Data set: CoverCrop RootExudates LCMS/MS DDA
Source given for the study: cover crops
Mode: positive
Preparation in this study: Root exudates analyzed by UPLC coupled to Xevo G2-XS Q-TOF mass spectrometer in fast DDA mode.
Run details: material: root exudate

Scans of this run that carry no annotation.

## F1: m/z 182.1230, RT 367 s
56.9461 0.08 / 79.0559 0.16 / 80.0559 0.05 / 96.0795 0.11 / 96.0870 0.05 / 97.9709 0.26 / 100.9388 0.07 / 114.0930 1.00 / 115.0925 0.06 / 124.9046 0.04

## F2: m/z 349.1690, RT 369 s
148.0862 0.96 / 169.0163 0.82 / 204.8395 0.94 / 236.1419 0.65 / 249.1195 0.57 / 250.1253 0.82 / 266.1661 0.59 / 268.0645 0.63 / 279.1527 0.73 / 295.2024 1.00

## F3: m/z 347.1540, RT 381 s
118.9202 0.69 / 207.0692 0.72 / 220.8866 0.61 / 221.0873 0.61 / 222.0427 0.64 / 231.1044 0.83 / 235.0520 0.72 / 265.9603 0.72 / 289.1505 1.00 / 306.8513 0.81

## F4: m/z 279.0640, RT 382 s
173.0533 0.04 / 201.0465 1.00 / 201.0667 0.03 / 202.0505 0.09

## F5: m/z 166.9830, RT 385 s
67.0348 0.05 / 69.0697 0.05 / 84.9572 0.66 / 84.9628 1.00 / 85.9415 0.04 / 85.9529 0.04 / 108.9634 0.04 / 125.0921 0.15 / 136.1126 0.04

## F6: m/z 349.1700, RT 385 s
133.0991 0.29 / 147.0854 0.45 / 168.0753 0.29 / 177.0516 0.26 / 195.9895 0.32 / 235.1160 0.30 / 289.1340 0.27 / 291.1538 1.00 / 291.1701 0.83 / 308.1701 0.60

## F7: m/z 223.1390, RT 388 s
56.9446 0.08 / 91.0545 0.13 / 95.9593 0.13 / 96.9353 0.08 / 96.9410 0.15 / 97.9702 1.00 / 137.9632 0.09 / 137.9692 0.06 / 141.9628 0.08 / 143.0929 0.38

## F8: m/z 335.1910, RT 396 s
88.0783 0.87 / 165.0985 0.67 / 177.1263 0.74 / 231.1430 0.67 / 249.1744 1.00 / 253.1078 0.67 / 254.9977 0.72 / 259.9512 0.69 / 277.1143 0.85 / 279.1988 0.59

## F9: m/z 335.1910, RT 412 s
81.0048 0.21 / 166.0062 0.22 / 173.1928 0.24 / 212.0677 0.23 / 231.0973 0.35 / 249.1339 0.28 / 253.1183 0.40 / 290.1501 0.23 / 317.1866 0.27 / 317.2125 1.00

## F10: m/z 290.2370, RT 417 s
88.0751 0.12 / 118.0869 0.05 / 187.0682 0.03 / 228.2411 0.06 / 242.2457 1.00 / 242.2579 0.34 / 243.2499 0.26 / 243.2627 0.15 / 245.1175 0.06

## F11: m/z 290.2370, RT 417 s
88.0795 0.24 / 118.0871 0.09 / 122.0838 0.04 / 129.0202 0.03 / 135.0896 0.04 / 242.2495 1.00 / 243.2525 0.12

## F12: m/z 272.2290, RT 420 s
70.0658 0.06 / 86.0563 0.15 / 86.0618 0.09 / 100.0735 0.30 / 100.0799 0.13 / 101.0742 0.07 / 118.0841 0.10 / 118.0919 0.07 / 254.2467 1.00 / 255.2490 0.12

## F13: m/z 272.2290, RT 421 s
86.0615 0.21 / 100.0752 0.80 / 101.0805 0.06 / 118.0863 0.27 / 226.8779 0.09 / 229.1023 0.06 / 254.2436 1.00 / 254.2566 0.90 / 255.2472 0.11 / 255.2610 0.21

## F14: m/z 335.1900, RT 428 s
125.0335 0.49 / 189.0874 0.58 / 190.0064 0.77 / 191.1093 0.50 / 235.0698 0.46 / 253.1094 1.00 / 253.1207 0.77 / 273.2008 0.43 / 277.1754 0.59 / 290.0855 0.43

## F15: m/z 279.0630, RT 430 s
201.0468 1.00 / 202.0505 0.10

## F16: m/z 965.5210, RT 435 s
169.0477 0.08 / 612.8723 0.10 / 687.7054 0.20 / 748.9785 0.08 / 876.7336 0.08 / 920.9670 0.08 / 925.0601 0.11 / 925.2034 0.15 / 928.3791 0.13 / 965.5233 1.00

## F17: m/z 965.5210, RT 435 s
283.0926 0.04 / 464.7356 0.04 / 554.2429 0.04 / 618.5201 0.04 / 774.1839 0.12 / 911.9880 0.05 / 939.7460 0.09 / 940.8389 0.04 / 962.7179 0.05 / 965.5090 1.00

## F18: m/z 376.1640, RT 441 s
81.0699 0.06 / 164.0314 0.06 / 171.0390 0.07 / 179.0776 0.08 / 195.0700 0.09 / 214.0775 0.06 / 215.0876 0.51 / 215.0986 1.00 / 216.1001 0.18 / 264.0620 0.21

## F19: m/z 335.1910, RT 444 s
204.1338 0.31 / 212.8351 0.22 / 217.1369 0.39 / 219.1093 0.40 / 233.1309 0.25 / 253.1139 1.00 / 254.1092 0.24 / 277.1684 0.25 / 280.1064 0.21 / 318.2056 0.32

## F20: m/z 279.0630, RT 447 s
173.0495 0.05 / 201.0469 1.00 / 202.0496 0.11

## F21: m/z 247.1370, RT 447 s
93.0731 0.05 / 107.0674 0.07 / 115.9423 0.04 / 124.0797 0.18 / 124.0889 1.00 / 125.0846 0.07 / 148.0919 0.18 / 149.0935 0.12 / 151.0500 0.05

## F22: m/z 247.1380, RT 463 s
92.0155 0.05 / 93.0186 0.07 / 103.0553 0.06 / 107.0607 0.06 / 124.0860 1.00 / 128.0590 0.05 / 146.0981 0.14 / 148.0792 0.09 / 179.0412 0.11

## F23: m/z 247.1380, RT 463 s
107.0631 0.08 / 124.0888 1.00 / 124.9898 0.08 / 125.0816 0.11 / 143.0131 0.07 / 146.0343 0.07 / 148.0402 0.07 / 148.0842 0.24 / 165.0190 0.13 / 166.0615 0.09

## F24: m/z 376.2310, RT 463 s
209.1263 0.32 / 215.0948 0.10 / 253.1197 0.12 / 275.1717 0.08 / 275.1852 0.10 / 292.2039 0.43 / 293.1881 0.65 / 302.1864 1.00 / 302.2036 0.18 / 303.1874 0.14

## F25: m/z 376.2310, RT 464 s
209.1270 0.50 / 210.1429 0.08 / 215.0929 0.08 / 275.1758 0.18 / 292.2028 0.31 / 293.1876 0.67 / 293.2033 0.16 / 302.1873 1.00 / 303.1921 0.19 / 358.2503 0.16

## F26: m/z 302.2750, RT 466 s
70.0631 0.20 / 88.0759 0.50 / 88.0841 0.27 / 102.0868 0.20 / 102.0941 0.31 / 106.0877 0.98 / 258.2834 0.08 / 284.2888 0.84 / 284.3023 1.00 / 285.3040 0.14

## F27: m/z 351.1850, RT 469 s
122.0351 0.17 / 149.0546 0.15 / 149.0647 0.30 / 249.1150 1.00 / 249.1464 0.15 / 250.1140 0.18 / 263.1320 0.33 / 263.1479 0.16 / 291.1716 0.15 / 333.2065 0.19

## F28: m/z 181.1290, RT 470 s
55.0521 0.07 / 82.9847 0.09 / 91.0475 0.08 / 91.0549 0.13 / 95.0878 0.18 / 97.0669 0.11 / 97.9732 0.07 / 98.9639 1.00 / 107.0861 0.12 / 121.0384 0.12

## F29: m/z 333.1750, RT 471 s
137.9759 0.46 / 139.0274 0.85 / 201.0131 0.46 / 204.0086 0.51 / 217.8563 0.54 / 232.1707 0.54 / 233.1351 0.51 / 246.0543 1.00 / 269.2074 0.77 / 317.2162 0.54

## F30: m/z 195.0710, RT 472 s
65.0386 0.03 / 72.9397 0.03 / 77.0397 0.38 / 93.0329 0.15 / 93.0393 0.07 / 95.0496 0.90 / 95.0587 0.11 / 121.0273 1.00 / 121.0350 0.18 / 149.0566 0.07

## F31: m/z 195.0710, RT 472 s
77.0380 0.32 / 93.0286 0.05 / 93.0357 0.24 / 95.0493 0.99 / 95.0575 0.20 / 107.0559 0.05 / 121.0292 1.00 / 149.0614 0.11 / 149.0708 0.07 / 167.0725 0.06

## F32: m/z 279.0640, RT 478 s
173.0511 0.03 / 201.0463 1.00 / 202.0512 0.13

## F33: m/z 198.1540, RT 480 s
69.0322 0.05 / 86.0589 1.00 / 86.0637 0.30 / 91.0527 0.10 / 97.9741 0.06 / 98.9652 0.05 / 114.0969 0.23 / 116.9798 0.12 / 142.1260 0.06 / 178.0833 0.10

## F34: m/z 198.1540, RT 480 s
55.0550 0.05 / 69.0323 0.05 / 72.9388 0.05 / 86.0599 1.00 / 86.0642 0.52 / 95.0649 0.07 / 115.9656 0.06 / 116.0636 0.13 / 116.9762 0.13 / 116.9835 0.06

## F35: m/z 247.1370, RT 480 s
79.0603 0.14 / 83.0648 0.07 / 107.0676 0.06 / 121.0991 0.05 / 124.0873 1.00 / 146.9847 0.09 / 148.0761 0.05 / 175.1285 0.08 / 184.0010 0.13 / 189.1216 0.05

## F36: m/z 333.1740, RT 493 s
136.0488 0.29 / 151.9884 0.73 / 156.0398 0.52 / 159.0480 1.00 / 194.0577 0.41 / 204.0319 0.38 / 207.9969 0.37 / 249.1165 0.33 / 293.2142 0.51 / 299.2666 0.32

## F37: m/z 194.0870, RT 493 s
77.0416 0.15 / 85.9516 0.15 / 91.0570 0.20 / 93.0679 0.11 / 107.0472 0.49 / 107.0543 0.49 / 121.0275 0.15 / 135.0456 1.00 / 135.0881 0.15 / 148.1088 0.11

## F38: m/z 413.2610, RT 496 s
100.1167 0.67 / 123.0381 0.53 / 186.9889 0.40 / 221.0884 0.40 / 248.9026 0.62 / 265.1130 0.53 / 293.1913 0.62 / 303.0934 0.42 / 335.2268 1.00 / 389.1834 0.53

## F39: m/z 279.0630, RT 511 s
201.0465 1.00 / 202.0508 0.12

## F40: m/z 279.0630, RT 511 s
201.0461 1.00 / 202.0502 0.11

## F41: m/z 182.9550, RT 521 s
59.9214 0.07 / 74.0981 0.18 / 79.0559 0.09 / 91.0601 0.08 / 97.9699 0.48 / 98.9751 0.17 / 100.9608 1.00 / 116.0474 0.08 / 133.0250 0.08 / 168.0727 0.08

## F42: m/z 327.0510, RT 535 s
107.0909 0.25 / 141.0124 0.23 / 152.0695 0.43 / 153.0710 0.30 / 154.0745 0.24 / 160.9018 0.21 / 168.0578 0.38 / 215.0308 0.63 / 228.0929 0.20 / 251.0464 1.00

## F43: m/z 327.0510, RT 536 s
136.8798 0.18 / 152.0641 0.61 / 153.0723 0.66 / 153.0855 0.18 / 215.0239 1.00 / 215.0325 0.41 / 228.0880 0.19 / 233.0382 0.63 / 240.1862 0.22 / 251.0437 0.58

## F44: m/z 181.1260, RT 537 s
57.9385 0.09 / 77.0399 0.09 / 91.0565 0.06 / 95.0873 0.09 / 98.9610 1.00 / 98.9681 0.22 / 100.9600 0.08 / 124.0807 0.06 / 125.9520 0.08 / 166.0789 0.11

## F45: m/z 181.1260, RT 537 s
54.0404 0.06 / 72.9585 0.05 / 91.0602 0.06 / 94.0092 0.14 / 98.9595 0.65 / 98.9654 1.00 / 98.9796 0.28 / 99.9361 0.06 / 120.0691 0.06 / 123.0622 0.06

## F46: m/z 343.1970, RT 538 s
67.0599 0.58 / 83.0872 0.60 / 126.0790 0.54 / 158.9128 0.69 / 185.0737 0.50 / 195.0334 0.58 / 221.1409 0.94 / 262.8756 0.56 / 287.1670 0.62 / 299.2441 1.00

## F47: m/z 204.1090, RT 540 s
118.0687 0.07 / 146.0973 0.05 / 147.0670 0.05 / 164.0643 0.06 / 174.0917 0.33 / 175.0941 0.05 / 176.1537 0.05 / 188.1068 0.79 / 188.1195 0.18 / 189.1147 1.00

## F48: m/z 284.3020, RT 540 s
60.0801 0.26 / 83.0885 0.67 / 106.0652 0.26 / 119.0740 0.33 / 121.1127 0.31 / 192.0470 0.26 / 213.1597 0.27 / 243.1233 0.67 / 243.1410 1.00 / 243.2048 0.31

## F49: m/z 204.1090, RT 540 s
79.0534 0.04 / 91.0600 0.07 / 120.0804 0.07 / 147.1023 0.04 / 148.0782 0.03 / 172.1249 0.03 / 174.0954 0.08 / 188.1077 0.88 / 189.1144 1.00 / 190.1182 0.19

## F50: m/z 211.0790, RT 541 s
80.9777 0.17 / 88.9255 0.07 / 91.0572 0.11 / 98.9830 1.00 / 98.9962 0.21 / 105.0687 0.07 / 107.0885 0.09 / 121.0673 0.08 / 122.9685 0.09 / 124.9658 0.09

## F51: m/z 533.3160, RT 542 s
98.9852 1.00 / 155.0466 0.57 / 211.1115 0.39 / 267.1663 0.04 / 267.1772 0.07 / 304.1666 0.04

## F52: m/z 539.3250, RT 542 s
104.9934 0.06 / 149.0738 0.04 / 161.0611 0.04 / 217.1232 0.37 / 273.1797 1.00 / 273.1913 0.44 / 274.1838 0.16 / 274.1986 0.04

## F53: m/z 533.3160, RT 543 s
98.9826 1.00 / 98.9901 0.63 / 155.0446 0.63 / 155.0534 0.30 / 156.0483 0.13 / 211.1075 0.25 / 211.1147 0.65 / 267.1651 0.09 / 299.9713 0.06 / 447.2288 0.06

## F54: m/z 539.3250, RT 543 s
161.0590 0.11 / 217.1187 0.15 / 218.1131 0.03 / 273.1806 1.00 / 274.1808 0.03 / 274.1963 0.03 / 357.1451 0.03 / 403.7395 0.06 / 437.4732 0.04 / 496.3176 0.04

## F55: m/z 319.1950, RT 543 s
80.0472 0.52 / 136.9330 0.57 / 160.0990 0.54 / 185.0499 0.54 / 195.0685 0.52 / 201.0605 1.00 / 214.1263 0.59 / 228.1151 0.59 / 233.0904 0.63 / 279.0973 0.52

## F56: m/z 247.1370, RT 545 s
107.0610 0.12 / 122.0523 0.06 / 124.0861 1.00 / 125.0939 0.15 / 131.0804 0.07 / 141.9869 0.06 / 148.0889 0.13 / 163.0811 0.06 / 192.1541 0.07 / 232.0999 0.09

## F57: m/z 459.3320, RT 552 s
186.9684 0.29 / 309.1420 0.22 / 337.1175 0.25 / 401.2035 0.26 / 442.2169 0.36 / 459.3343 1.00

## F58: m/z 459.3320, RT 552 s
85.0630 0.68 / 139.9093 0.61 / 203.0686 0.64 / 219.0945 0.97 / 263.1204 0.81 / 280.0876 0.64 / 287.1392 0.71 / 302.1006 0.71 / 324.2945 1.00 / 367.0821 1.00

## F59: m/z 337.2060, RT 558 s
125.0220 0.19 / 136.0512 0.23 / 193.0864 0.19 / 207.0978 1.00 / 221.1131 0.32 / 235.1309 0.21 / 236.1356 0.18 / 249.1560 0.20 / 277.1845 0.24 / 319.2345 0.33

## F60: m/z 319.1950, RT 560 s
88.0241 0.49 / 134.0972 0.66 / 166.8502 0.43 / 201.0470 0.68 / 219.9035 1.00 / 230.1573 0.49 / 237.9339 0.62 / 256.1182 0.92 / 259.2059 0.66 / 279.0928 0.89
